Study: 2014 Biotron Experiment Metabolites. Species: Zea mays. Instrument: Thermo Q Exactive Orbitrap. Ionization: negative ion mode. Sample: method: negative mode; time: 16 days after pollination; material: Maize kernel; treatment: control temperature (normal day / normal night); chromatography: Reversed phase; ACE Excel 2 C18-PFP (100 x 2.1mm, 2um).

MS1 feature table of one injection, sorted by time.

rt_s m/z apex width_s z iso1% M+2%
577 160.040 2.6e4 14 - - -
577 112.863 2.4e4 22 - - -
579 117.929 4.3e4 507 - - -
579 574.157 1.4e5 4 1 32 -
579 642.141 2.6e4 4 - - -
580 361.166 4.2e4 4 - - -
581 199.098 6.0e4 17 - - -
581 243.124 4.4e4 7 - - -
581 130.965 3.7e4 172 - - -
581 111.008 3.4e4 22 - - -
582 922.246 2.3e4 5 - - -
582 303.135 6.9e4 5 1 26 -
582 227.128 5.9e4 6 - - -
582 302.898 2.7e4 22 - - -
583 151.013 2.5e4 7 - - -
585 343.212 2.4e4 8 - - -
585 194.924 2.8e4 19 - - -
587 335.104 3.0e4 4 - - -
587 182.977 2.9e4 161 - - -
588 237.113 8.3e4 6 1 15 -
588 159.102 5.1e4 6 - - -
588 305.101 3.5e4 5 - - -
589 393.213 4.3e4 5 - - -
589 225.113 2.7e4 5 - - -
589 251.128 2.3e4 5 - - -
589 190.117 2.3e4 10 - - -
590 257.100 4.5e4 16 - - -
590 112.860 4.3e4 5 - - -
590 136.015 2.5e4 30 - - -
591 455.072 6.0e4 5 1 34 -
591 144.045 5.0e4 8 - - -
591 111.008 3.1e4 12 - - -
591 189.113 1.6e5 17 - - -
592 171.103 1.6e5 17 - - -
592 240.928 5.2e4 285 - - -
592 193.090 3.0e4 5 - - -
593 93.007 9.1e4 22 - - -
594 442.245 1.1e5 5 1 27 -
594 113.110 4.9e4 10 - - -
595 92.007 2.2e5 55 - - -
595 154.996 8.0e4 233 - - -
595 439.186 5.5e4 5 1 31 -
595 474.215 2.5e4 5 - - -
596 697.415 7.3e4 6 1 43 -
596 90.981 2.5e4 5 - - -
597 111.008 3.3e4 21 - - -
597 310.031 3.2e4 7 - - -
597 345.172 2.6e4 5 - - -
598 223.095 1.1e5 5 - - -
598 291.082 3.8e4 4 - - -
598 262.976 2.2e4 34 - - -
599 331.138 2.4e4 5 - - -
599 287.056 2.3e4 4 - - -
600 562.155 5.8e4 5 1 31 -
600 132.992 2.3e4 23 - - -
600 375.201 2.2e4 5 - - -
600 578.152 4.7e4 4 - - -
601 337.119 1.3e5 5 1 23 -
601 383.123 5.5e4 5 1 39 -
601 405.105 5.0e4 5 - - -
601 362.069 3.3e4 7 - - -
602 228.993 3.2e5 50 - - -
602 193.050 5.1e4 7 - - -
603 343.212 2.9e4 9 - - -
603 296.980 2.5e4 20 - - -
604 241.107 4.1e4 9 - - -
604 150.002 2.3e4 8 - - -
605 205.011 9.2e4 9 1 14 -
605 195.102 4.2e4 6 - - -
605 272.999 3.0e4 6 - - -
606 146.923 3.8e4 289 - - -
607 588.169 4.5e4 7 1 34 -
607 454.242 4.1e4 4 - - -
608 386.254 3.2e4 8 - - -
609 228.161 2.1e5 4 1 12 -
609 113.110 5.7e4 5 - - -
609 296.147 3.5e4 5 - - -
609 91.093 3.0e4 4 - - -
609 113.017 5.6e4 8 - - -
609 173.118 3.3e4 9 - - -
610 347.242 5.5e4 4 - - -
611 78.958 4.2e4 15 - - -
611 249.022 3.1e4 4 - - -
611 410.999 2.7e4 4 - - -
611 211.097 2.3e4 7 - - -
612 211.134 6.6e4 7 - - -
612 409.078 3.4e4 4 - - -
613 347.108 1.4e5 5 1 15 -
613 279.120 5.1e4 4 - - -
613 362.969 2.9e4 6 - - -
614 449.274 4.6e4 7 1 27 -
614 78.958 3.8e4 6 - - -
615 93.007 9.3e4 19 - - -
615 493.316 2.8e4 4 - - -
615 190.051 2.4e4 7 - - -
616 592.236 3.0e5 5 1 25 6
616 514.218 6.3e4 4 1 19 -
616 586.218 5.4e4 4 1 28 -
616 654.207 4.0e4 4 - - -
616 554.235 2.6e4 5 - - -
616 728.209 2.5e4 5 - - -
616 582.207 2.5e4 3 - - -
616 913.530 2.3e4 2 - - -
617 660.225 8.0e4 5 1 25 -
617 113.018 5.4e4 8 - - -
618 239.092 1.1e5 7 1 12 -
618 155.071 4.8e4 8 - - -
619 78.958 3.7e4 4 - - -
620 225.113 4.8e4 14 - - -
620 347.243 3.5e4 5 - - -
620 327.218 3.2e4 9 - - -
621 159.102 1.8e5 8 - - -
621 227.091 6.6e4 7 - - -
621 181.087 5.9e4 6 - - -
621 336.146 2.7e4 5 - - -
621 260.917 2.5e4 29 - - -
622 92.007 2.1e5 6 - - -
622 264.012 4.0e4 10 - - -
623 213.113 5.0e4 6 - - -
623 193.087 4.7e4 7 - - -
623 372.240 2.6e4 3 - - -
624 607.153 2.3e5 6 1 26 8
624 93.007 8.9e4 8 - - -
624 675.139 4.0e4 5 1 35 -
625 493.159 1.2e5 7 1 29 -
625 529.139 5.4e4 6 1 41 42
626 75.008 1.2e5 13 - - -
626 78.958 4.2e4 5 - - -
628 113.110 5.2e4 5 - - -
628 112.863 2.5e4 10 - - -
628 310.202 2.4e4 5 - - -
629 138.019 1.0e5 22 - - -
629 379.009 2.5e4 5 - - -
629 372.240 2.3e4 4 - - -
631 695.402 5.6e4 5 1 48 -
631 78.958 3.9e4 7 - - -
633 237.111 8.8e4 5 1 15 -
633 305.097 3.5e4 4 - - -
634 224.999 3.2e4 127 - - -
635 287.055 3.5e4 5 - - -
635 287.149 2.6e4 4 - - -
636 493.160 8.6e4 7 1 40 -
636 157.087 3.1e4 17 - - -
636 90.980 3.0e4 157 - - -
637 301.071 5.4e4 5 - - -
637 192.928 5.0e4 263 - - -
637 168.030 3.6e4 10 - - -
638 397.221 1.4e5 7 1 20 -
638 465.208 4.0e4 8 - - -
638 180.079 4.2e4 6 - - -
639 173.118 7.6e4 7 - - -
639 91.026 2.9e4 7 - - -
640 93.007 9.7e4 14 - - -
640 113.110 7.3e4 4 - - -
640 211.097 4.6e4 7 - - -
640 78.958 4.0e4 7 - - -
640 91.093 3.8e4 9 - - -
640 239.092 3.3e4 7 - - -
640 241.105 3.3e4 7 - - -
640 90.912 2.4e4 13 - - -
640 333.021 2.2e5 5 1 15 -
640 185.118 2.8e4 16 - - -
641 310.163 1.8e5 5 1 14 -
641 186.929 6.1e4 268 - - -
641 378.151 4.3e4 5 - - -
642 449.274 1.2e5 6 1 26 -
642 225.113 4.0e4 8 - - -
642 210.041 2.6e4 7 - - -
644 203.128 2.9e4 24 - - -
644 225.150 1.1e5 6 1 14 -
644 267.086 9.4e4 5 1 16 -
645 169.087 5.8e4 6 - - -
646 269.140 3.7e4 7 - - -
647 93.007 9.0e4 7 - - -
647 193.035 3.2e4 316 - - -
647 197.963 5.1e4 173 - - -
647 111.009 3.6e4 38 - - -
648 84.990 7.1e4 330 - - -
648 113.110 4.7e4 7 - - -
649 275.186 3.9e4 4 - - -
649 244.137 2.7e4 7 - - -
650 227.128 8.2e4 6 - - -
651 112.860 4.8e4 18 - - -
652 90.912 2.4e4 18 - - -
652 78.958 4.0e4 20 - - -
654 535.365 4.1e4 5 1 41 -
655 460.193 1.2e5 5 1 25 -
655 165.979 5.5e4 6 - - -
655 528.181 3.0e4 5 - - -
657 113.110 5.5e4 11 - - -
658 198.078 5.4e4 6 - - -
658 412.967 3.3e4 7 - - -
658 222.983 2.9e4 5 - - -
658 112.863 2.6e4 18 - - -
659 280.983 2.3e5 8 - - -
659 394.228 5.4e4 6 1 24 -
659 275.186 2.9e4 5 - - -
659 431.229 3.1e4 4 - - -
659 322.976 2.5e4 7 - - -
660 92.007 2.2e5 52 - - -
661 309.171 5.0e4 7 - - -
661 488.892 2.4e4 37 - - -
662 154.990 2.7e4 7 - - -
663 409.019 7.9e4 6 1 21 -
663 202.051 4.8e4 5 - - -
664 420.907 4.5e4 217 - - -
664 600.293 4.3e4 5 - - -
664 207.102 3.7e4 5 - - -
665 313.237 3.0e4 5 - - -
665 269.140 2.4e4 6 - - -
666 229.145 3.0e5 5 1 12 -
666 251.126 8.4e4 5 - - -
666 184.915 3.5e4 114 - - -
666 345.229 2.9e4 12 - - -
668 394.227 6.7e4 6 1 20 -
668 322.914 5.7e4 286 - - -
669 114.989 1.8e5 549 - - -
669 91.093 2.6e4 17 - - -
670 306.920 1.1e5 286 - - -
670 78.958 4.0e4 10 - - -
670 283.042 3.8e4 6 - - -
670 397.221 1.6e5 7 1 24 -
670 465.208 5.5e4 7 1 26 -
670 683.434 4.2e4 4 - - -
670 241.105 3.5e4 10 - - -
671 449.274 7.7e4 7 1 27 -
671 194.094 6.1e4 5 - - -
672 93.007 1.1e5 142 - - -
673 173.118 1.2e5 9 1 12 -
673 181.977 8.7e4 343 - - -
673 315.046 8.0e4 5 1 17 -
674 180.080 2.8e5 7 - - -
674 238.931 1.6e5 286 - - -
674 181.088 7.2e4 7 - - -
674 113.017 5.8e4 86 - - -
674 271.061 3.8e4 4 - - -
674 91.026 2.9e4 65 - - -
675 327.218 2.3e5 13 1 19 -
675 254.917 3.0e4 149 - - -
676 301.202 4.7e4 6 - - -
676 241.144 2.6e4 15 - - -
676 301.165 2.5e4 5 - - -
677 457.070 3.9e4 10 - - -
677 281.002 3.2e4 8 - - -
677 253.144 2.5e4 5 - - -
678 92.007 2.2e5 127 - - -
678 232.985 3.4e4 16 - - -
679 169.087 2.8e5 6 1 10 -
679 237.075 7.4e4 6 - - -
679 819.239 5.1e4 13 1 47 -
679 211.133 3.4e4 12 - - -
679 442.893 2.5e4 78 - - -
679 819.229 4.6e4 7 1 53 -
679 197.021 2.3e4 12 - - -
680 249.964 9.8e4 286 - - -
680 301.071 9.4e4 5 1 15 -
682 75.008 1.2e5 101 - - -
682 165.092 3.3e4 7 - - -
682 227.128 2.9e4 12 - - -
682 158.926 2.3e4 3 - - -
682 170.944 1.2e5 333 - - -
682 83.036 3.9e4 271 - - -
682 199.134 2.9e4 15 - - -
685 187.134 8.6e4 6 - - -
685 199.098 7.0e4 7 - - -
685 588.896 3.7e4 103 - - -
685 255.121 3.3e4 4 - - -
685 217.144 3.1e4 17 - - -
685 237.113 2.6e4 4 - - -
685 188.951 2.7e5 7 1 7 66
685 256.938 1.1e5 7 1 10 75
685 317.951 5.3e4 285 - - -
685 374.254 3.3e4 7 - - -
685 192.945 3.1e4 6 - - -
687 258.153 4.9e4 9 1 23 -
687 251.092 3.1e4 7 - - -
687 324.926 2.7e4 7 - - -
688 88.004 7.9e4 286 - - -
688 112.859 4.4e4 10 - - -
688 152.036 3.1e4 9 - - -
689 113.110 6.5e4 12 - - -
689 111.009 3.3e4 8 - - -
689 489.174 2.2e4 4 - - -
690 259.191 7.9e4 4 1 16 -
690 182.977 2.8e4 9 - - -
690 221.081 1.5e5 10 1 15 -
690 290.196 2.9e4 17 - - -
690 239.129 2.5e4 7 - - -
691 289.070 5.1e4 8 - - -
692 285.207 8.2e4 26 - - -
692 447.133 5.4e4 7 1 31 -
693 315.181 9.7e4 6 1 18 -
693 681.422 3.1e4 4 1 40 -
693 337.163 2.9e4 4 - - -
694 582.341 2.4e4 7 - - -
696 250.964 3.6e4 228 - - -
696 183.102 2.2e4 7 - - -
697 265.141 1.2e5 4 1 21 -
697 333.130 4.2e4 4 - - -
698 171.103 5.7e4 13 - - -
698 170.985 3.2e4 10 - - -
699 387.286 1.2e5 6 1 22 -
699 330.979 1.0e5 11 - - -
699 247.058 7.5e4 8 - - -
699 357.091 2.9e4 5 - - -
699 179.071 2.7e5 8 - - -
700 395.209 8.1e4 8 1 20 -
702 71.013 2.6e4 49 - - -
702 237.116 5.0e4 8 - - -
702 270.207 5.0e4 5 - - -
704 331.250 8.1e4 14 1 23 -
705 207.102 2.0e5 5 1 16 -
705 251.092 1.9e5 5 1 18 -
705 253.144 1.3e5 6 1 16 -
705 553.008 5.9e4 5 1 25 -
706 397.221 1.8e5 5 1 21 -
706 861.246 1.4e5 5 1 39 13
706 465.208 5.4e4 5 1 24 -
706 321.131 4.8e4 6 - - -
706 439.012 4.7e4 7 1 26 -
706 255.160 2.5e4 7 - - -
706 287.223 2.5e4 11 - - -
710 749.406 7.9e4 5 1 42 8
710 113.110 5.9e4 11 - - -
711 205.086 4.4e4 8 - - -
712 311.186 8.1e4 6 - - -
712 193.086 6.3e4 6 - - -
712 535.364 2.3e4 6 1 42 -
713 295.154 2.3e4 6 - - -
714 385.938 2.4e4 48 1 21 -
715 331.044 6.5e4 7 1 16 -
715 257.176 3.1e4 8 - - -
715 394.235 2.9e4 4 - - -
715 360.275 5.9e4 14 1 27 -
715 313.166 3.8e4 6 - - -
718 187.134 1.3e5 10 1 11 -
718 287.223 4.7e4 8 1 13 -
718 255.121 3.7e4 11 - - -
719 91.093 3.6e4 4 - - -
719 231.160 3.0e4 19 - - -
719 112.863 2.6e4 3 - - -
719 357.265 2.6e4 10 - - -
720 285.207 8.6e4 8 1 23 -
721 307.155 3.1e4 7 - - -
722 593.272 9.7e4 4 1 35 -
722 241.144 3.3e4 15 - - -
724 296.997 4.9e4 4 - - -
724 285.116 9.0e4 6 - - -
724 431.336 2.9e4 5 1 23 -
726 325.201 3.9e4 22 - - -
726 350.246 3.0e4 5 - - -
727 201.149 5.0e4 5 - - -
727 90.981 2.6e4 9 - - -
727 257.176 7.5e4 5 - - -
727 473.180 5.4e4 6 1 29 -
727 269.138 2.3e4 6 - - -
728 287.223 7.5e4 5 1 21 -
728 264.934 2.4e4 11 - - -
729 520.909 5.4e4 183 - - -
729 411.324 2.6e4 5 - - -
730 279.160 4.6e4 8 - - -
732 593.273 1.5e5 5 1 27 8
732 177.092 7.4e4 6 - - -
732 269.175 3.0e4 11 - - -
732 351.135 2.7e4 4 - - -
733 429.152 1.9e5 5 1 26 -
733 236.105 1.1e5 6 1 12 -
733 221.155 9.1e4 6 1 19 -
733 220.145 5.5e4 5 - - -
733 497.137 4.4e4 6 1 40 -
733 329.152 2.8e4 5 - - -
733 609.335 2.4e4 3 - - -
733 395.243 3.8e4 6 - - -
733 312.225 3.8e4 23 - - -
733 273.207 3.7e4 8 - - -
733 356.243 3.3e4 10 - - -
733 193.907 2.5e4 24 - - -
733 377.218 2.2e4 5 - - -
735 360.275 2.5e5 7 1 20 -
735 285.207 1.4e5 7 1 17 -
735 251.132 1.2e5 6 1 13 -
736 353.195 3.3e4 7 - - -
736 444.974 3.2e5 11 1 11 -
736 377.159 1.1e5 6 - - -
736 380.977 8.1e4 11 - - -
736 512.959 2.4e4 8 - - -
736 378.157 2.2e4 8 - - -
738 207.139 7.4e4 8 - - -
739 533.350 1.5e5 5 1 43 10
740 91.026 2.6e4 77 - - -
741 112.863 2.2e4 17 - - -
742 358.260 4.2e4 5 - - -
743 313.237 2.9e5 16 1 19 -
743 287.223 1.8e5 6 1 16 -
743 355.210 3.0e4 5 - - -
743 721.362 8.6e4 4 1 28 -
743 381.225 6.0e4 8 1 21 -
743 252.088 3.1e4 5 - - -
746 663.276 3.1e5 5 1 36 7
746 731.266 9.4e4 4 1 32 -
